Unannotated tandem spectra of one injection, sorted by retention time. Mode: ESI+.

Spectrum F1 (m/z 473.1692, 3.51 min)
147.0439  29; 158.9966  10; 249.0797  100; 267.0910  19; 289.1105  7;
307.1215  68; 325.1309  7; 334.9879  9; 427.1640  38; 473.1710  15

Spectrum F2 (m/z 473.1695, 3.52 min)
147.0440  18; 158.9963  21; 249.0797  100; 265.0239  15; 267.0908  19;
307.1218  85; 334.9780  16; 427.1649  55; 445.1732  14; 473.1688  17

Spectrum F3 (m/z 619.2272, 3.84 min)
158.9964  11; 175.1482  27; 219.0177  28; 265.0229  20; 333.1369  14;
334.9937  10; 393.1579  100; 411.1682  75; 453.1785  61; 573.2206  42

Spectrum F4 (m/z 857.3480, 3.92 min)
74.0969  4; 158.9973  5; 305.1050  23; 323.1165  26; 341.1274  6;
365.1264  34; 425.1478  100; 443.1558  26; 471.1541  92; 610.4818  5

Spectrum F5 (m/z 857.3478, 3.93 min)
305.1051  15; 323.1161  27; 334.9561  9; 334.9932  5; 341.1277  7;
365.1276  32; 425.0907  5; 425.1479  100; 443.1580  26; 471.1536  79

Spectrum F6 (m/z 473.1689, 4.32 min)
147.0439  74; 275.0894  11; 291.0843  4; 309.0952  6; 325.1304  4;
334.9464  4; 334.9825  8; 427.1638  100

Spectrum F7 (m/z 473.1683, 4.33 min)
147.0439  100; 275.0911  15; 289.1102  6; 291.0858  9; 307.1219  8;
309.0973  6; 325.1331  4; 427.1639  99; 445.1753  7; 456.7996  4

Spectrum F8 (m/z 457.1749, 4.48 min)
144.9808  19; 158.9964  34; 162.9913  12; 175.1480  24; 177.0069  16;
205.0018  49; 219.0174  10; 223.0123  19; 265.0229  100; 283.0334  18

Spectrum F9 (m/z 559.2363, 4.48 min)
334.9402  5; 339.1404  6; 340.1441  9; 341.1467  7; 379.2384  3;
397.1830  100; 483.2458  3; 541.2922  4; 559.2336  61

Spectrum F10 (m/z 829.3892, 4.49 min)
158.9968  6; 175.1481  4; 177.0065  3; 177.0547  4; 205.0019  17;
223.0127  9; 265.0231  100; 283.0339  17; 411.1707  4; 457.1735  14

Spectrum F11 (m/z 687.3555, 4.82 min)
323.0808  2; 347.6835  2; 371.1677  11; 416.9846  2; 507.2905  13;
508.2957  4; 509.3076  37; 550.8781  3; 687.3523  100

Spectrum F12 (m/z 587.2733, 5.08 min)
229.1114  6; 309.1124  3; 321.1117  11; 361.2046  35; 369.1215  8;
379.2153  24; 421.2253  9; 541.2682  100

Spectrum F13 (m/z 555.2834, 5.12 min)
201.0369  5; 225.1094  48; 277.1408  100; 313.1252  4; 339.1399  8;
353.1565  10; 357.2014  7; 359.2189  9; 537.2684  5

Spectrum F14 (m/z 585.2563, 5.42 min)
309.1364  4; 351.1475  6; 359.1888  38; 361.2045  12; 377.1997  45;
379.2163  5; 395.2106  7; 419.2094  18; 521.2449  4; 539.2522  100

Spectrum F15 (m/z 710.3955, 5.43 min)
193.1221  22; 211.1321  17; 267.1587  100; 285.1669  10; 285.7307  6;
367.2282  8; 385.2392  12; 459.2726  43; 477.2832  38; 708.6542  6

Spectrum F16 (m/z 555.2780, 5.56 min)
201.0369  13; 203.0523  11; 225.1098  81; 277.1392  32; 313.1255  13;
339.1421  21; 345.2400  11; 353.1564  25; 387.1644  21; 555.2729  100

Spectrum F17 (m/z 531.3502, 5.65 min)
85.0288  9; 103.0392  11; 127.0393  18; 145.0493  21; 163.0599  21;
186.1759  8; 334.9933  10; 335.0269  9; 450.8524  7; 531.3492  100

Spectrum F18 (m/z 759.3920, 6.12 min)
78.0194  4; 82.9125  4; 82.9187  6; 184.0734  43; 203.1987  5;
271.0426  8; 375.4266  6; 511.3399  15; 746.2126  6; 759.3911  100

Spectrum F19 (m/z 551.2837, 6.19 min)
57.0706  3; 81.0705  3; 309.0563  4; 334.9998  5; 335.0374  10;
343.2237  27; 345.2398  100; 361.2369  3; 549.5548  3; 551.2820  91

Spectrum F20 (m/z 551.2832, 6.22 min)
57.0707  6; 71.0862  4; 95.0862  5; 229.0325  4; 343.2240  31;
345.2397  99; 361.2365  6; 439.7565  4; 471.2433  4; 551.2821  100

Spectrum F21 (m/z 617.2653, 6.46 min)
240.1253  36; 241.1333  41; 254.1049  6; 259.1435  9; 267.1127  100;
285.1229  69; 335.0365  8; 341.1123  22; 581.2394  39; 599.2462  8

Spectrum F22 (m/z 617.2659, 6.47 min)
240.1254  37; 241.1331  40; 267.1128  100; 282.9796  12; 285.1234  66;
317.1791  12; 341.1134  27; 491.2976  20; 531.2922  12; 581.2398  34

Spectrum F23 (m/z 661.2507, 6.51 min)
559.2197  12; 587.2131  7; 619.2400  100; 661.2487  39

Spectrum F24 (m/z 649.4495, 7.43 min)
59.0498  4; 177.0883  90; 193.1196  36; 207.0987  51; 223.1300  100;
253.1405  62; 269.1716  8; 283.1501  4; 299.1830  9; 369.2241  4

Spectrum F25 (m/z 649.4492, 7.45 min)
131.1068  6; 177.0882  92; 193.1196  35; 207.0988  52; 223.1300  100;
253.1405  59; 269.1715  7; 283.1506  5; 299.1827  8; 369.2227  5

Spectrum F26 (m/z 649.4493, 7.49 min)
59.0499  4; 131.1068  4; 177.0883  96; 193.1196  35; 207.0988  53;
223.1300  100; 253.1405  62; 269.1716  10; 299.1827  7; 369.2238  5

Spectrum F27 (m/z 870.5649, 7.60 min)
459.2170  3; 519.2384  12; 520.2463  10; 531.2389  11; 533.2540  5;
548.2781  7; 591.2599  11; 592.2673  24; 593.2739  3; 870.5640  100

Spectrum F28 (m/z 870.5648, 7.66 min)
519.2386  14; 520.2462  9; 531.2388  12; 533.2542  6; 548.2778  7;
591.2600  12; 592.2673  26; 593.2750  4; 838.5403  4; 870.5639  100

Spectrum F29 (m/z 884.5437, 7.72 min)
533.2178  17; 534.2251  9; 545.2179  34; 547.2337  10; 562.2568  7;
605.2390  38; 606.2458  28; 607.2532  5; 852.5172  7; 884.5433  100

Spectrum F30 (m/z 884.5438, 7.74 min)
533.2177  19; 534.2250  9; 545.2178  35; 547.2333  11; 562.2573  8;
605.2389  38; 606.2458  30; 607.2548  5; 852.5171  7; 884.5432  100

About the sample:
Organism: Symphytum officinale
Acquired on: Orbitrap Fusion
Setting: botanical garden, adult live plants
Material: leaf
Study: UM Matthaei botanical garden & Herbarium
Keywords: Plant peptides
Repository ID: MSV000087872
